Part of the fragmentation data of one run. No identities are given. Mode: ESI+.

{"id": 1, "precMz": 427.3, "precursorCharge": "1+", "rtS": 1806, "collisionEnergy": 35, "mzs": [332.9,366.7,367.3,381.0,382.2,383.2,386.0,391.2,397.1,399.2,406.9,408.3,409.3,410.2], "intensities": [3,3,6,3,2,7,3,5,3,4,4,7,100,8]}

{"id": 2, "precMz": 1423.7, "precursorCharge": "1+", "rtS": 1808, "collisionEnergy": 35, "mzs": [689.5,831.6,1019.5,1065.7,1235.6,1278.2,1347.7,1358.6,1386.9,1387.9,1396.3,1404.7,1405.7,1407.9], "intensities": [55,46,38,38,50,35,39,36,35,31,40,100,94,31]}

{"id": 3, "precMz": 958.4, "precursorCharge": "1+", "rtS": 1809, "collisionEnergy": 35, "mzs": [843.8,893.6,903.2,910.4,914.4,921.1,922.1,923.2,926.6,930.8,938.9,939.6,940.4,941.5], "intensities": [36,12,17,16,14,15,44,19,21,18,19,56,100,100]}

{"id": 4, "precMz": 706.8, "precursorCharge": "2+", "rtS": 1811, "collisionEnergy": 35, "mzs": [495.1,529.1,545.3,592.9,599.2,647.4,670.0,671.0,676.4,688.2,689.1,690.0,697.3,698.3], "intensities": [36,16,12,11,13,13,14,13,15,47,100,18,17,84]}

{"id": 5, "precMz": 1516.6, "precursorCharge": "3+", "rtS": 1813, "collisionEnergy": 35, "mzs": [582.1,682.2,1367.5,1368.7,1379.6,1410.6,1440.7,1449.1,1469.7,1472.7,1486.0,1493.5,1497.7,1498.9], "intensities": [31,23,34,28,23,47,25,69,33,58,50,41,100,42]}

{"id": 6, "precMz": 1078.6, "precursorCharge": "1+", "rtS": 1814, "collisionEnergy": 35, "mzs": [961.7,974.4,1013.5,1024.3,1031.9,1033.3,1042.3,1043.5,1056.1,1057.1,1058.3,1059.7,1060.6,1061.4], "intensities": [15,13,15,13,21,28,49,15,13,20,20,92,100,31]}

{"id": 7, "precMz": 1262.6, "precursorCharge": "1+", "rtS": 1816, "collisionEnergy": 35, "mzs": [915.3,933.5,1047.5,1200.7,1201.8,1218.3,1219.1,1223.3,1226.6,1227.6,1232.7,1243.6,1244.6,1246.1], "intensities": [7,36,8,8,10,24,12,11,12,8,16,33,100,16]}

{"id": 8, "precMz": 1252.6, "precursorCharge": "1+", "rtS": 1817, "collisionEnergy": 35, "mzs": [1078.2,1138.0,1155.2,1171.4,1190.7,1204.6,1208.8,1215.5,1216.3,1217.9,1222.7,1233.7,1234.6,1235.6], "intensities": [18,15,18,15,15,19,21,20,20,34,31,90,100,72]}

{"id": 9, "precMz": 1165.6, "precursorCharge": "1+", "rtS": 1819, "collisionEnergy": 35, "mzs": [923.3,1091.7,1117.1,1121.6,1128.8,1129.7,1135.7,1137.9,1139.0,1144.6,1145.7,1147.0,1147.7,1148.3], "intensities": [12,13,11,14,12,15,16,26,22,12,24,100,72,20]}

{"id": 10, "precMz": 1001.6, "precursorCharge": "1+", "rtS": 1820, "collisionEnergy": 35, "mzs": [886.8,943.5,946.9,956.7,957.9,962.7,964.9,969.7,973.7,974.5,982.0,982.8,983.6,984.5], "intensities": [10,9,5,6,6,8,14,11,8,9,14,61,100,47]}

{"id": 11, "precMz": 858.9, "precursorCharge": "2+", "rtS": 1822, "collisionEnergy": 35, "mzs": [503.3,539.2,705.3,795.4,818.3,839.8,840.5,841.3,842.1,850.0,905.5,1033.5,1161.6,1475.7], "intensities": [29,32,99,18,21,18,43,100,18,38,44,36,36,23]}

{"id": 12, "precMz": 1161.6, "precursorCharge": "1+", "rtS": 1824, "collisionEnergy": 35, "mzs": [503.3,1103.0,1103.7,1114.7,1117.5,1124.8,1125.7,1126.8,1127.6,1130.7,1141.3,1142.7,1143.6,1144.6], "intensities": [9,2,1,3,2,2,4,5,2,1,1,10,71,100]}

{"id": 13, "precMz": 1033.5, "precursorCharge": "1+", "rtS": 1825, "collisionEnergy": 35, "mzs": [503.3,653.6,654.4,704.4,705.5,737.3,767.3,820.5,868.5,988.4,997.6,1014.5,1015.6,1016.5], "intensities": [8,8,12,6,15,10,10,6,8,6,15,50,80,100]}

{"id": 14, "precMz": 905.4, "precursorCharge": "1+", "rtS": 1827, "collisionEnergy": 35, "mzs": [303.2,503.3,790.9,859.1,860.3,868.8,874.8,875.6,881.1,885.1,886.4,887.3,888.4,890.1], "intensities": [17,53,14,15,9,13,18,18,18,13,37,100,20,14]}

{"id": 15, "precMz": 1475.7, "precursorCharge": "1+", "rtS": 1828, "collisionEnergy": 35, "mzs": [503.4,618.1,752.8,970.2,1274.7,1430.8,1431.6,1432.9,1440.1,1441.2,1445.8,1456.6,1457.7,1458.7], "intensities": [37,6,6,7,7,10,12,7,6,9,21,17,100,67]}

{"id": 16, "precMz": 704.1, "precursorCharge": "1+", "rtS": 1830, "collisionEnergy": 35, "mzs": [334.1,493.1,495.1,543.0,569.1,659.3,667.5,668.2,684.3,685.3,686.3,687.3,694.2,695.1], "intensities": [13,24,32,60,13,14,13,15,15,30,100,12,22,11]}

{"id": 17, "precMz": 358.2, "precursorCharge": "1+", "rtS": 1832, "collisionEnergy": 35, "mzs": [183.0,201.1,211.1,229.1,243.1,245.0,298.1,312.0,313.1,329.5,330.1,339.2,340.0,341.1], "intensities": [12,17,5,100,4,81,8,8,5,6,26,5,44,7]}

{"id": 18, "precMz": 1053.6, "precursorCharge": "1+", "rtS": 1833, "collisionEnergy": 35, "mzs": [469.3,597.6,598.5,726.4,778.5,806.3,824.5,863.4,881.7,907.6,925.6,1009.6,1034.7,1035.6], "intensities": [3,5,9,13,3,3,4,6,3,7,100,12,5,26]}

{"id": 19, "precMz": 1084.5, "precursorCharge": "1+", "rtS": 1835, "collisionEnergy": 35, "mzs": [952.5,978.3,979.4,996.5,997.5,1005.3,1022.6,1023.5,1040.4,1041.5,1048.6,1049.5,1066.5,1067.5], "intensities": [14,24,20,43,24,21,35,56,76,64,13,31,54,100]}

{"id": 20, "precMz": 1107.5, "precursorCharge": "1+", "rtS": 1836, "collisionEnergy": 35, "mzs": [962.4,974.3,1000.5,1001.3,1018.4,1019.5,1044.5,1045.5,1062.5,1063.5,1070.4,1071.3,1088.4,1089.5], "intensities": [10,9,11,11,22,53,15,30,71,100,9,11,40,82]}

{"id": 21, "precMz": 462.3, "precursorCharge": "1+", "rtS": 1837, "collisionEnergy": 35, "mzs": [230.2,232.2,248.2,415.8,417.4,418.3,425.6,426.5,432.2,433.5,442.8,444.1,445.1,462.0], "intensities": [11,18,31,9,9,23,8,12,8,8,7,100,29,14]}

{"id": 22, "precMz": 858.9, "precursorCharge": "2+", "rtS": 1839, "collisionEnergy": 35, "mzs": [539.2,647.1,705.4,744.2,795.2,813.6,814.5,822.4,839.2,840.0,840.8,841.6,905.7,1161.6], "intensities": [20,23,52,24,18,18,20,33,30,47,100,75,23,22]}

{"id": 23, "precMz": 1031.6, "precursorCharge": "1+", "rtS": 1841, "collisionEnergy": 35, "mzs": [462.3,540.3,575.4,653.3,671.3,704.5,736.3,766.4,819.4,849.3,867.5,995.6,1012.9,1013.6], "intensities": [23,26,18,57,23,42,43,36,20,24,28,19,28,100]}

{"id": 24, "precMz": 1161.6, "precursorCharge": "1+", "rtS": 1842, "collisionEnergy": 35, "mzs": [519.4,620.4,656.3,820.5,881.5,898.1,898.9,916.3,997.5,998.6,1126.6,1143.0,1143.8,1144.7], "intensities": [8,11,13,21,10,14,11,11,18,10,12,31,64,100]}

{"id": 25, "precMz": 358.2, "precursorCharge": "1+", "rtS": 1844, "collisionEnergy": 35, "mzs": [183.2,201.0,211.1,229.1,245.0,298.2,312.0,314.0,316.7,329.5,330.2,339.5,340.1,341.0], "intensities": [11,22,7,100,86,10,8,8,9,10,21,27,71,17]}

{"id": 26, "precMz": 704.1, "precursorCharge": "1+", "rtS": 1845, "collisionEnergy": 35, "mzs": [332.1,334.0,493.1,494.3,495.2,527.2,543.1,667.5,668.2,685.5,686.2,687.2,694.3,695.0], "intensities": [17,16,37,14,45,23,100,18,16,99,60,42,15,14]}

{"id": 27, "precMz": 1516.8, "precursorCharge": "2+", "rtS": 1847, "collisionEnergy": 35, "mzs": [770.4,971.4,1113.8,1310.7,1415.2,1452.7,1458.3,1480.1,1665.0,1730.9,1789.8,1825.6,1865.9,1889.5], "intensities": [84,47,62,55,59,50,53,100,83,94,52,74,56,64]}

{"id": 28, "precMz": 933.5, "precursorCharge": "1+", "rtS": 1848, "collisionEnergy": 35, "mzs": [462.1,704.5,796.9,818.8,871.8,888.7,889.4,897.1,903.0,904.9,914.0,914.7,915.4,916.5], "intensities": [14,10,8,16,8,9,17,37,9,10,9,50,100,16]}

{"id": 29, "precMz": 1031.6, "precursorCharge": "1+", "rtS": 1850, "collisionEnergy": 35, "mzs": [462.3,575.4,653.4,671.4,686.5,704.4,736.4,766.5,819.4,849.3,867.6,995.5,1013.0,1013.7], "intensities": [23,16,54,20,15,39,20,30,20,18,28,15,30,100]}

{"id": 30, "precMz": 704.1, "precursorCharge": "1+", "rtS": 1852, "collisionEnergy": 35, "mzs": [332.0,334.1,493.2,495.0,527.2,543.0,569.2,589.8,597.1,668.0,685.6,686.3,687.2,695.0], "intensities": [16,23,53,60,33,100,18,13,14,17,75,70,40,19]}

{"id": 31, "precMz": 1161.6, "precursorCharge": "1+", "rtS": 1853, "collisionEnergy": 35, "mzs": [656.4,916.5,919.7,980.3,997.6,1033.4,1046.8,1117.3,1125.3,1126.5,1142.7,1143.6,1144.6,1146.6], "intensities": [7,9,7,9,10,30,14,9,13,10,16,83,100,7]}

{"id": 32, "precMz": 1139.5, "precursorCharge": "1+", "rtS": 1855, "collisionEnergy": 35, "mzs": [780.3,993.5,1024.2,1024.8,1041.7,1042.5,1093.7,1095.5,1102.8,1103.5,1109.0,1120.7,1121.5,1122.6], "intensities": [20,44,18,53,24,30,20,55,22,21,18,66,100,60]}

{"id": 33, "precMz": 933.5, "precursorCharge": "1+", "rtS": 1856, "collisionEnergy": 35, "mzs": [462.3,704.6,818.7,830.8,871.3,889.6,896.8,898.0,911.3,912.9,913.8,914.7,915.6,916.6], "intensities": [17,12,20,10,8,14,32,23,13,17,17,74,100,13]}

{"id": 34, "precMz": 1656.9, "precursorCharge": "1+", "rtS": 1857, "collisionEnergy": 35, "mzs": [1153.8,1401.6,1436.7,1453.7,1536.3,1536.9,1578.9,1594.8,1596.7,1612.9,1620.8,1621.9,1638.8,1639.8], "intensities": [31,9,21,25,10,95,9,9,19,33,14,15,100,25]}

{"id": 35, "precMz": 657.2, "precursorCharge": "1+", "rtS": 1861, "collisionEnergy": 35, "mzs": [204.1,274.1,292.1,365.5,366.2,543.1,563.1,612.3,620.7,637.1,638.3,639.1,639.9,647.5], "intensities": [39,13,10,11,100,7,4,4,8,5,14,34,7,9]}

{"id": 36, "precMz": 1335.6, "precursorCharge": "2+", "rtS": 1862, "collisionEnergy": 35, "mzs": [829.0,829.6,930.6,1011.7,1092.7,1164.8,1173.7,1245.8,1254.8,1453.8,1656.9,1657.9,1818.8,1820.0], "intensities": [14,6,14,14,32,3,53,4,100,4,73,35,6,3]}

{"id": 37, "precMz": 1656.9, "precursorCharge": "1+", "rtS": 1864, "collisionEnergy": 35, "mzs": [1153.7,1436.8,1453.7,1518.8,1519.7,1536.3,1536.9,1578.8,1596.8,1613.0,1620.8,1621.8,1638.8,1639.9], "intensities": [27,21,20,9,8,10,100,8,18,31,17,15,93,20]}

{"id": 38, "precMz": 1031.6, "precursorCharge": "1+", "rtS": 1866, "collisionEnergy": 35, "mzs": [358.1,462.4,540.2,554.1,653.3,704.3,736.2,766.6,784.3,849.4,867.5,995.5,1012.8,1013.6], "intensities": [15,20,17,17,63,36,32,27,15,21,22,21,31,100]}

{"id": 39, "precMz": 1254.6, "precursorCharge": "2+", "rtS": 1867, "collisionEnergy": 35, "mzs": [829.2,930.5,939.6,1011.6,1083.8,1092.1,1092.8,1164.7,1173.7,1656.1,1656.9,1658.0,1818.9,1819.9], "intensities": [34,12,4,24,4,6,49,5,100,5,70,43,6,5]}

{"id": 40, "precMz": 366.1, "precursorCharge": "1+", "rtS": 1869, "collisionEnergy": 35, "mzs": [126.0,138.0,144.0,167.4,168.1,186.0,204.0,320.0,321.9,338.2,347.3,348.1,349.0,356.5], "intensities": [6,100,4,12,56,23,98,3,3,4,9,29,6,4]}

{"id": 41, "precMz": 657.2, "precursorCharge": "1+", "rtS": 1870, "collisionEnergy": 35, "mzs": [204.1,274.1,365.4,366.2,562.9,611.3,618.9,621.1,627.5,637.0,638.6,639.4,647.4,648.4], "intensities": [36,15,10,100,10,13,8,22,13,23,73,50,14,9]}

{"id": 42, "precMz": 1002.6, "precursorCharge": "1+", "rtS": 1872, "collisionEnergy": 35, "mzs": [683.3,764.4,778.5,782.5,796.5,800.3,814.4,877.4,895.4,913.4,965.6,966.4,983.8,984.5], "intensities": [11,17,10,29,26,42,21,34,73,100,13,23,25,51]}

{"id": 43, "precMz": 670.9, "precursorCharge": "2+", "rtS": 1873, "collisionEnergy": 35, "mzs": [356.1,364.9,458.0,484.3,572.2,598.4,652.6,653.6,661.9,662.5,711.5,826.5,897.5,1166.6], "intensities": [10,100,35,7,7,12,5,5,13,15,5,8,8,8]}

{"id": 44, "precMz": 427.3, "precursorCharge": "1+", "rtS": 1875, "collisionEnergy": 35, "mzs": [229.1,270.1,279.8,297.4,298.2,333.0,366.3,367.2,383.3,384.3,392.1,399.1,409.3,410.2], "intensities": [5,2,2,2,3,2,2,6,2,5,2,3,100,3]}

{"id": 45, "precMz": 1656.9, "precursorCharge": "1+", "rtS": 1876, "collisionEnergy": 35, "mzs": [1153.7,1436.8,1437.7,1453.9,1536.9,1538.0,1596.8,1598.0,1612.8,1613.9,1621.8,1638.8,1639.8,1640.9], "intensities": [28,25,17,21,100,56,20,13,31,22,21,87,77,20]}

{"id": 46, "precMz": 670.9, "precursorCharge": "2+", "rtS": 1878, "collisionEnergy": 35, "mzs": [356.2,364.7,365.3,457.8,458.4,484.3,598.4,651.8,652.7,662.2,711.5,826.5,897.5,1166.6], "intensities": [10,100,18,30,9,6,17,6,8,30,6,10,7,9]}

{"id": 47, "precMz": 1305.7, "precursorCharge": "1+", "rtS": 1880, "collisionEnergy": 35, "mzs": [502.4,571.1,615.3,642.3,755.4,862.6,909.5,927.5,1040.5,1091.6,1261.7,1269.6,1286.8,1287.7], "intensities": [24,21,26,33,29,100,13,14,21,12,18,13,15,68]}

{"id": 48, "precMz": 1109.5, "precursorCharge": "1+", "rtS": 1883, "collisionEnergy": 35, "mzs": [373.1,390.2,537.3,573.3,720.5,723.4,794.3,923.5,946.4,963.4,994.5,1090.8,1091.6,1092.6], "intensities": [13,22,52,14,14,48,75,18,18,35,100,13,46,98]}

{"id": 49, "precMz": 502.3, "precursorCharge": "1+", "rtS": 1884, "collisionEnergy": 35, "mzs": [172.1,318.2,355.2,388.4,431.2,456.3,457.2,459.1,466.3,474.1,484.0,485.1,492.6,493.5], "intensities": [9,14,9,8,25,7,19,9,9,95,100,18,8,8]}

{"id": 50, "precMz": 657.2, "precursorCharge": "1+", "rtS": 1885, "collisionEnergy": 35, "mzs": [204.1,366.2,542.8,562.8,611.1,621.2,626.5,629.8,638.4,639.3,640.5,641.5,646.6,647.8], "intensities": [15,37,10,10,12,17,10,8,39,100,8,10,10,41]}

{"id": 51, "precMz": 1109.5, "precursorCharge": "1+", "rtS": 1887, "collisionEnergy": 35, "mzs": [373.3,390.2,520.3,537.3,573.1,720.3,723.4,794.4,923.5,946.3,963.3,994.4,1091.6,1092.5], "intensities": [13,22,15,54,13,17,56,80,21,20,41,97,51,100]}

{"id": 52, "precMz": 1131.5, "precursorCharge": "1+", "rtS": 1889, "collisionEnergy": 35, "mzs": [688.3,816.4,856.5,888.4,957.4,985.6,986.5,1002.8,1003.5,1016.5,1095.5,1096.5,1113.6,1114.5], "intensities": [17,17,5,23,6,11,10,8,100,35,5,5,35,24]}

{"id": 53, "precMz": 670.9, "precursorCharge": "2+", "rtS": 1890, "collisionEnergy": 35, "mzs": [356.1,364.9,458.0,484.4,572.3,598.4,652.1,652.8,653.4,661.5,662.2,826.5,897.6,1166.7], "intensities": [10,100,35,7,10,16,11,13,8,10,27,8,8,7]}

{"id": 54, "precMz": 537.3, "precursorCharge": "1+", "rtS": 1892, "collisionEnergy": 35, "mzs": [240.1,258.1,262.2,276.1,373.1,374.2,390.3,391.2,501.1,502.2,518.2,519.1,520.3,528.4], "intensities": [11,32,27,20,21,22,16,34,12,26,21,100,63,17]}

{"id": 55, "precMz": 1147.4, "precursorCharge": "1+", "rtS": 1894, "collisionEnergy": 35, "mzs": [854.3,872.4,983.3,984.3,1001.4,1019.4,1032.6,1094.4,1110.6,1111.5,1112.4,1128.7,1129.5,1130.5], "intensities": [8,7,8,7,13,22,16,16,6,38,37,24,100,24]}

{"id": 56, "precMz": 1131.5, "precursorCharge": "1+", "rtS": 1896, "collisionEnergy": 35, "mzs": [688.3,816.4,888.6,957.4,985.4,986.4,1002.8,1003.4,1016.5,1095.6,1096.6,1112.4,1113.4,1114.5], "intensities": [16,18,19,6,15,11,7,100,37,6,5,8,39,27]}

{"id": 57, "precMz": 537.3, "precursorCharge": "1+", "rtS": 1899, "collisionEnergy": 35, "mzs": [258.1,262.0,276.2,373.3,374.2,390.1,391.1,500.7,501.5,502.3,518.2,519.1,520.3,528.4], "intensities": [30,23,19,20,15,12,26,12,11,21,16,100,56,18]}

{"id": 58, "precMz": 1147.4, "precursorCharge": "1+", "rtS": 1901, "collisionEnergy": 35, "mzs": [757.3,872.2,983.3,1001.6,1019.5,1032.6,1051.8,1094.5,1110.4,1111.5,1112.6,1128.6,1129.4,1130.4], "intensities": [6,13,8,7,13,19,7,18,6,34,27,26,100,36]}

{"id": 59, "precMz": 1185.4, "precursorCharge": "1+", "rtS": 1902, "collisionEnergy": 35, "mzs": [572.4,892.4,909.2,910.2,981.4,1056.4,1123.3,1140.4,1148.4,1149.4,1150.4,1166.5,1167.5,1168.5], "intensities": [11,12,13,20,13,11,8,10,18,33,13,47,100,25]}

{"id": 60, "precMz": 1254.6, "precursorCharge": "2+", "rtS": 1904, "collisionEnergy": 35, "mzs": [828.9,829.5,930.8,1011.7,1092.8,1093.7,1173.4,1174.2,1218.9,1236.5,1237.4,1656.9,1657.9,1658.9], "intensities": [20,21,18,34,68,15,39,100,9,10,34,75,54,17]}

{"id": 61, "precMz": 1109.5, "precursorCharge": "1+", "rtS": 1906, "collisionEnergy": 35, "mzs": [373.2,390.1,520.4,537.2,720.4,723.4,794.4,923.6,946.4,963.4,994.5,1090.7,1091.7,1092.5], "intensities": [11,22,12,56,21,48,75,17,17,39,94,21,51,100]}

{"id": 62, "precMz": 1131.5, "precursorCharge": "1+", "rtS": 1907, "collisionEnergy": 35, "mzs": [688.3,816.6,856.3,888.4,957.5,985.5,986.4,998.5,1003.4,1016.5,1096.4,1112.5,1113.5,1114.6], "intensities": [16,15,4,21,4,8,13,5,100,34,6,8,38,26]}

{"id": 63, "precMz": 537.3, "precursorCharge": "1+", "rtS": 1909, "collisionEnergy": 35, "mzs": [258.1,262.1,276.2,373.2,391.1,443.0,493.0,501.0,502.1,517.1,518.2,519.1,520.3,528.4], "intensities": [19,14,11,11,20,10,11,11,18,11,11,100,29,12]}

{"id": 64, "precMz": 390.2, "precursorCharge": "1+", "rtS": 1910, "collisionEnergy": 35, "mzs": [147.0,244.1,261.2,344.0,345.2,346.2,347.1,354.1,355.1,361.3,362.2,371.3,372.1,373.2], "intensities": [8,8,7,4,6,6,4,5,10,8,6,18,43,100]}

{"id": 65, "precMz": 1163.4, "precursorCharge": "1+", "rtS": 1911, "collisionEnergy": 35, "mzs": [870.3,887.9,999.6,1017.3,1048.6,1109.5,1110.6,1118.5,1119.5,1126.4,1127.5,1144.6,1145.5,1146.6], "intensities": [8,9,7,7,9,8,7,7,8,12,41,60,100,9]}

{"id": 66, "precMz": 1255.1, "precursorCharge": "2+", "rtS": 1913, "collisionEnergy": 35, "mzs": [829.1,829.8,930.6,931.5,1011.7,1092.7,1093.6,1173.5,1174.2,1218.9,1237.3,1656.9,1657.8,1658.9], "intensities": [31,17,22,14,31,67,18,60,100,11,37,75,63,31]}

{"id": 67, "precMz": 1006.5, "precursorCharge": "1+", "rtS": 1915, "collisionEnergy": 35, "mzs": [389.3,488.3,656.3,670.4,674.2,688.3,725.4,820.4,838.3,856.4,874.4,987.7,988.5,989.5], "intensities": [13,12,35,14,9,12,14,100,33,21,9,14,16,10]}

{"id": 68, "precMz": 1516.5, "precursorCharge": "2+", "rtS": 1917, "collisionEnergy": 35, "mzs": [1116.5,1377.5,1427.7,1489.5,1491.3,1496.6,1497.8,1498.9,1570.7,1780.0,1784.5,1802.9,1818.3,1898.0], "intensities": [59,47,47,52,83,100,81,63,54,52,59,60,56,54]}

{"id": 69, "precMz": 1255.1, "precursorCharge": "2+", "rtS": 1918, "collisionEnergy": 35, "mzs": [828.9,909.7,930.6,1011.4,1083.8,1092.7,1173.4,1174.0,1210.5,1219.2,1236.3,1237.1,1656.8,1657.8], "intensities": [32,11,37,20,10,53,66,62,10,9,50,26,100,51]}

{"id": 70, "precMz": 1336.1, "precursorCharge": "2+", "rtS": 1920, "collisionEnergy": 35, "mzs": [829.0,1092.6,1173.7,1245.8,1254.5,1255.1,1299.5,1313.9,1317.2,1318.1,1319.1,1656.8,1657.9,1819.2], "intensities": [18,39,64,10,75,41,15,8,19,12,9,100,51,7]}

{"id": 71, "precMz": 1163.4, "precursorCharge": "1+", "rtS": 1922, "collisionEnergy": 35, "mzs": [870.3,887.4,888.3,1016.4,1017.4,1048.4,1109.2,1110.2,1118.6,1126.3,1127.5,1144.7,1145.6,1146.6], "intensities": [7,6,12,6,7,10,9,6,7,11,40,68,100,8]}

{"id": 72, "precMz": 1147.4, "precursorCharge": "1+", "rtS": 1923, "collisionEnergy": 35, "mzs": [872.4,983.1,1001.4,1019.4,1032.5,1094.7,1110.6,1111.5,1112.5,1115.5,1116.3,1128.4,1129.5,1130.5], "intensities": [15,8,19,12,18,8,15,32,21,8,15,33,100,25]}

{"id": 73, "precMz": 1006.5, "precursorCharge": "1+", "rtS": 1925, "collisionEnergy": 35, "mzs": [389.3,488.3,656.3,670.4,674.2,725.4,743.3,803.4,820.4,838.3,856.4,987.7,988.4,989.3], "intensities": [11,12,43,12,10,15,9,10,100,39,22,11,11,9]}

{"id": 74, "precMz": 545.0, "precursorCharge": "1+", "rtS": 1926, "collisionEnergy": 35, "mzs": [184.1,356.0,357.1,383.9,450.9,500.3,501.1,509.0,525.6,526.6,527.3,528.2,534.9,536.1], "intensities": [4,100,3,34,3,3,4,6,4,30,17,7,7,4]}

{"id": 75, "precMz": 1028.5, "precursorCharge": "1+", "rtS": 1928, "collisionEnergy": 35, "mzs": [868.5,896.7,913.8,914.6,939.5,967.5,983.9,984.6,985.7,993.7,998.6,1009.2,1010.0,1011.4], "intensities": [6,3,3,5,3,3,4,5,3,2,2,3,8,100]}

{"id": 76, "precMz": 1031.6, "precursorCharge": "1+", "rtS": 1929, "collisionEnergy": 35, "mzs": [540.2,653.5,704.4,736.4,766.5,916.5,917.3,995.6,1000.6,1001.7,1011.1,1012.8,1013.6,1014.6], "intensities": [11,9,7,7,8,6,8,9,7,7,6,35,100,22]}

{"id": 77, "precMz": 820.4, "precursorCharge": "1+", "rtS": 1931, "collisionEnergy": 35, "mzs": [389.1,488.2,571.3,670.3,688.5,705.9,775.5,783.7,785.3,799.6,800.7,801.9,802.8,803.6], "intensities": [21,11,13,38,17,25,12,34,14,14,16,100,47,19]}

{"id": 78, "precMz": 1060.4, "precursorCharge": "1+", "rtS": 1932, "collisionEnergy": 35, "mzs": [856.3,874.3,924.0,944.4,1011.0,1011.8,1013.6,1023.9,1029.3,1030.4,1039.9,1041.0,1041.8,1042.6], "intensities": [15,30,12,12,13,14,14,19,71,53,20,23,100,76]}

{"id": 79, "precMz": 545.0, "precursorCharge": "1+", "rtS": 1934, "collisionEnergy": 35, "mzs": [184.0,356.0,384.0,386.1,431.1,500.2,501.1,509.0,514.9,525.2,526.2,527.1,528.1,544.8], "intensities": [4,100,33,5,2,3,4,5,3,4,15,24,5,3]}

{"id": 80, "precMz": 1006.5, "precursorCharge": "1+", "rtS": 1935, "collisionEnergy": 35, "mzs": [389.2,488.4,656.5,670.3,688.4,725.2,743.3,803.3,820.4,838.3,856.4,987.7,988.5,989.6], "intensities": [12,8,40,19,12,17,10,12,100,35,28,23,27,13]}

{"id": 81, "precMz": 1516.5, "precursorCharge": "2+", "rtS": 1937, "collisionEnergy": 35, "mzs": [1143.7,1268.4,1320.0,1379.7,1393.3,1456.1,1472.8,1479.4,1480.7,1497.7,1655.4,1705.0,1861.0,1962.6], "intensities": [27,31,25,31,31,38,36,64,33,98,28,44,100,34]}

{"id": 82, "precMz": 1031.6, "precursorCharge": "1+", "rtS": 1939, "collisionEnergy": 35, "mzs": [653.4,704.6,724.3,766.5,918.6,982.8,984.1,995.0,995.7,1001.5,1003.8,1012.9,1013.6,1014.6], "intensities": [14,10,12,12,14,15,12,17,10,11,14,57,100,27]}

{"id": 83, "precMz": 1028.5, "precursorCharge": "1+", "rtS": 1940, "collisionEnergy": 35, "mzs": [868.6,896.5,913.7,914.7,939.6,966.5,967.5,984.6,992.0,993.4,997.2,1009.8,1010.8,1011.6], "intensities": [5,6,5,4,6,4,3,9,3,3,3,11,22,100]}

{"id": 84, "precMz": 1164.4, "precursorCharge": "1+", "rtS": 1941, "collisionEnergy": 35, "mzs": [1000.5,1111.2,1118.9,1127.5,1128.4,1129.4,1133.4,1135.5,1137.1,1141.6,1142.5,1145.5,1146.5,1147.5], "intensities": [12,10,10,46,41,11,23,11,12,12,12,100,92,11]}

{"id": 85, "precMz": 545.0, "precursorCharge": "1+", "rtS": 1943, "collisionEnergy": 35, "mzs": [184.0,356.0,383.9,385.2,386.1,430.8,451.0,499.1,501.1,509.1,525.1,526.1,527.1,528.2], "intensities": [4,100,29,3,4,4,4,3,5,7,6,15,35,4]}

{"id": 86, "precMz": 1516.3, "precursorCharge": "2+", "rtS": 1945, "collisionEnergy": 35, "mzs": [914.1,1310.7,1312.2,1345.7,1471.9,1495.2,1497.7,1498.8,1549.0,1648.0,1686.4,1688.0,1719.0,1919.8], "intensities": [46,39,67,40,40,43,67,66,44,40,100,49,96,80]}

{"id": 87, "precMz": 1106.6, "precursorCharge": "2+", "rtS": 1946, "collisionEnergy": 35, "mzs": [902.4,903.4,1017.4,1062.5,1081.7,1087.6,1088.5,1089.4,1195.8,1196.6,1310.6,1311.8,1423.5,1424.5], "intensities": [44,28,88,42,29,31,79,97,42,71,100,89,30,51]}

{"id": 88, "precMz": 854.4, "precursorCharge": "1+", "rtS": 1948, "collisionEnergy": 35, "mzs": [717.6,725.2,739.6,740.6,807.8,809.0,810.1,815.6,817.9,818.7,832.3,834.1,835.5,836.4], "intensities": [5,4,9,5,11,6,9,4,14,9,5,7,32,100]}

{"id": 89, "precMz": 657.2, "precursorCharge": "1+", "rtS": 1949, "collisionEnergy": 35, "mzs": [366.1,542.8,562.9,610.9,612.4,613.1,621.0,634.6,637.2,638.5,639.2,640.1,647.2,647.9], "intensities": [30,30,12,21,13,19,28,12,19,64,100,12,17,21]}

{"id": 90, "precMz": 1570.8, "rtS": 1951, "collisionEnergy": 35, "mzs": [1308.6,1316.1,1387.7,1450.1,1484.7,1488.1,1489.8,1519.1,1521.6,1527.1,1540.4,1546.3,1550.2,1554.0], "intensities": [38,37,42,34,38,37,100,55,60,36,46,34,38,60]}

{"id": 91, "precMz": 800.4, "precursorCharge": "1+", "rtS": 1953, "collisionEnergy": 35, "mzs": [258.1,459.2,502.3,519.2,573.2,599.4,685.8,709.5,754.0,755.3,763.9,781.5,782.4,783.4], "intensities": [11,26,49,29,11,12,13,38,13,12,16,46,100,81]}

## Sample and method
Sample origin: Homo sapiens
Instrument: Thermo LTQ XL
Preparation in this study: Sweat pooled, frozen, lyophilized; SDS-PAGE in 2 gels (175 ug peptides or 2 ug protein), slices excised, in-gel digested, reversed-phase nanoLC-MS/MS (Easy-Spray PepMap) on LTQ XL.
Material: sweat
Treatment: exercise on treadmill
Method: gel loaded with 175ug_Peptide
Fraction: gel slice 2
Data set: The in-gel proteomic characterization of exercise-induced sweat - (part III)
